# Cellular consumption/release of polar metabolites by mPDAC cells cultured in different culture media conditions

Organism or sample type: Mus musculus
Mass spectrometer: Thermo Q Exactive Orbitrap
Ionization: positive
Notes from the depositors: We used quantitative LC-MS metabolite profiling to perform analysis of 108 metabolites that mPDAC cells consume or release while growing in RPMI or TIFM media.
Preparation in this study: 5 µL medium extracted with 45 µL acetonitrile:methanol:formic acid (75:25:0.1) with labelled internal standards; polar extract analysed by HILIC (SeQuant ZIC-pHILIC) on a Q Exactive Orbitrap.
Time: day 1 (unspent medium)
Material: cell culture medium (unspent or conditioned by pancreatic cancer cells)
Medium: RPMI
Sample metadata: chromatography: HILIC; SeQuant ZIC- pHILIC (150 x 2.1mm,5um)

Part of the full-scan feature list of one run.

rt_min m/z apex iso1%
1.84 672.669 8.0e5 -
1.86 532.441 6.8e6 34
1.86 660.578 1.7e6 49
1.86 767.535 1.5e6 -
1.86 753.638 1.4e6 -
1.86 548.302 1.4e6 38
1.86 492.325 1.2e6 -
1.86 786.600 1.0e6 52
1.86 760.646 9.9e5 51
1.86 430.390 9.4e5 -
1.86 836.616 8.3e5 -
1.86 463.333 8.2e5 -
1.86 91.855 7.6e5 -
1.86 854.740 7.2e5 -
1.86 688.609 7.2e5 -
1.86 82.514 7.0e5 -
1.88 828.733 2.5e7 -
1.88 798.695 2.5e7 24
1.88 742.637 1.7e7 45
1.88 796.680 1.3e7 55
1.88 779.644 9.8e6 19
1.88 634.453 6.9e6 37
1.88 678.479 5.4e6 45
1.88 830.749 5.4e6 -
1.88 781.660 5.3e6 22
1.88 722.505 4.2e6 55
1.88 783.676 4.2e6 -
1.88 795.676 3.7e6 -
1.88 637.305 3.1e6 -
1.88 91.633 3.0e6 -
1.88 815.730 2.6e6 -
1.88 760.585 2.5e6 45
1.88 810.601 2.4e6 49
1.88 820.679 2.3e6 -
1.88 91.857 2.2e6 -
1.88 502.318 2.1e6 34
1.88 663.454 1.7e6 58
1.88 647.665 1.6e6 -
1.88 91.409 1.3e6 -
1.88 92.080 1.2e6 -
1.88 772.687 1.2e6 -
1.88 482.406 1.0e6 -
1.88 504.432 9.8e5 -
1.88 628.552 8.4e5 47
1.88 783.572 7.4e5 -
1.88 402.339 7.3e5 -
1.88 79.288 7.2e5 -
1.88 91.745 7.2e5 -
1.88 793.661 6.9e5 -
1.90 824.702 6.5e7 27
1.90 826.718 4.8e7 20
1.90 822.687 3.5e7 58
1.90 821.683 1.1e7 -
1.90 800.651 3.2e6 -
1.90 794.665 3.0e6 -
1.90 812.710 2.4e6 -
1.90 778.641 2.3e6 -
1.90 854.583 1.2e6 75
1.90 808.585 1.1e6 51
1.90 88.743 1.1e6 -
1.90 159.566 1.1e6 -
1.90 91.631 1.1e6 -
1.90 359.316 9.7e5 -
1.90 421.286 9.2e5 -
1.90 370.296 9.1e5 -
1.90 91.521 8.9e5 -
1.90 782.569 8.9e5 -
1.90 727.631 8.0e5 -
1.90 858.770 7.6e5 -
1.90 449.186 6.7e5 -
1.92 546.402 6.2e6 35
1.92 502.375 5.6e6 34
1.92 766.531 2.8e6 -
1.92 802.726 2.5e6 -
1.92 770.672 2.5e6 -
1.92 784.689 1.6e6 -
1.92 438.380 1.6e6 -
1.92 747.593 1.4e6 -
1.92 856.755 1.1e6 -
1.92 614.572 1.1e6 -
1.92 226.181 7.0e5 -
1.94 713.609 1.7e7 -
1.94 800.711 1.7e7 -
1.94 590.427 6.5e6 34
1.94 348.311 6.2e6 -
1.94 755.653 4.5e6 11
1.94 458.349 4.0e6 34
1.94 732.617 3.0e6 -
1.94 394.353 2.5e6 18
1.94 829.744 2.2e6 -
1.94 810.558 2.2e6 56
1.94 414.322 2.1e6 32
1.94 450.380 2.0e6 25
1.94 799.743 1.5e6 -
1.94 793.757 1.4e6 -
1.94 768.657 1.2e6 78
1.94 377.263 1.2e6 -
1.94 898.610 9.3e5 -
1.94 423.352 8.1e5 -
1.94 88.967 7.8e5 -
1.96 714.606 7.0e7 44
1.96 376.343 3.5e6 25
1.96 373.295 2.5e6 29
1.96 586.542 1.7e6 42
1.96 895.705 1.4e6 -
1.96 757.669 1.4e6 -
1.96 754.650 1.3e6 -
1.96 79.511 1.3e6 -
1.96 788.615 1.2e6 -
1.96 380.338 1.1e6 28
1.96 832.242 9.4e5 -
1.96 364.343 8.4e5 -
1.96 119.086 8.3e5 -
1.96 615.576 7.4e5 -
1.96 424.364 6.7e5 -
1.98 390.322 1.2e7 28
1.98 76.285 3.7e6 -
1.98 79.400 2.7e6 -
1.98 336.312 1.5e6 -
1.98 381.298 1.5e6 -
1.98 703.577 1.2e6 -
1.98 76.284 1.1e6 -
1.98 427.304 8.8e5 -
1.98 79.289 7.9e5 -
1.98 320.316 7.6e5 -
1.98 356.353 6.7e5 -
1.98 357.300 6.4e5 -
2.00 393.287 3.4e7 23
2.00 422.348 3.2e6 -
2.00 387.194 1.0e6 -
2.00 135.081 7.9e5 -
2.02 716.612 7.6e6 21
2.02 376.260 4.9e6 -
2.02 331.285 2.7e6 25
2.02 350.327 2.4e6 32
2.02 733.620 1.7e6 -
2.02 375.311 1.6e6 -
2.02 392.338 1.5e6 -
2.02 651.539 1.4e6 58
2.02 395.278 1.3e6 -
2.02 679.569 1.2e6 58
2.02 306.301 1.0e6 -
2.02 690.533 1.0e6 -
2.02 801.719 9.7e5 -
2.02 768.538 9.4e5 45
2.02 731.619 8.9e5 -
2.02 79.398 8.4e5 -
2.02 897.720 6.5e5 -
2.02 592.434 6.4e5 -
2.04 686.574 9.4e7 42
2.04 432.239 5.8e7 26
2.04 685.577 2.2e7 -
2.04 658.543 4.6e6 44
2.04 704.584 4.1e6 44
2.04 719.561 3.0e6 44
2.04 770.501 3.0e6 41
2.04 355.285 1.7e6 -
2.04 76.396 1.6e6 -
2.04 374.308 1.4e6 -
2.04 349.315 1.2e6 -
2.04 700.590 8.3e5 58
2.04 159.563 8.2e5 -
2.04 449.349 7.1e5 -
2.05 415.212 2.2e7 29
2.05 404.220 1.5e6 26
2.05 76.174 1.1e6 -
2.05 718.564 9.4e5 -
2.05 769.505 7.0e5 -
2.05 395.364 7.0e5 -
2.07 362.291 1.6e6 -
2.07 387.181 1.5e6 -
2.07 313.274 1.3e6 -
2.07 798.533 1.1e6 -
2.09 404.207 5.3e6 26
2.09 691.529 2.9e6 50
2.09 657.547 1.2e6 -
2.09 413.307 7.2e5 -
2.09 275.259 6.5e5 -
2.11 292.285 1.2e6 -
2.11 437.194 1.0e6 -
2.11 279.160 9.2e5 -
2.11 281.139 8.9e5 -
2.11 316.212 7.4e5 -
2.13 524.373 2.2e6 35
2.17 520.341 8.8e5 33
2.19 496.341 4.1e6 31
2.19 522.357 3.1e6 32
2.19 452.285 2.2e6 28
2.19 544.341 2.1e6 35
2.19 369.384 8.0e5 -
2.21 544.413 1.0e6 -
2.21 790.548 7.7e5 44
2.23 494.325 8.4e5 27
2.25 546.428 9.4e5 -
2.35 388.255 1.1e6 18
2.39 344.228 2.0e6 15
2.39 410.327 2.0e6 30
2.39 244.191 1.9e6 -
2.39 226.181 1.1e6 18
2.46 300.202 3.2e6 15
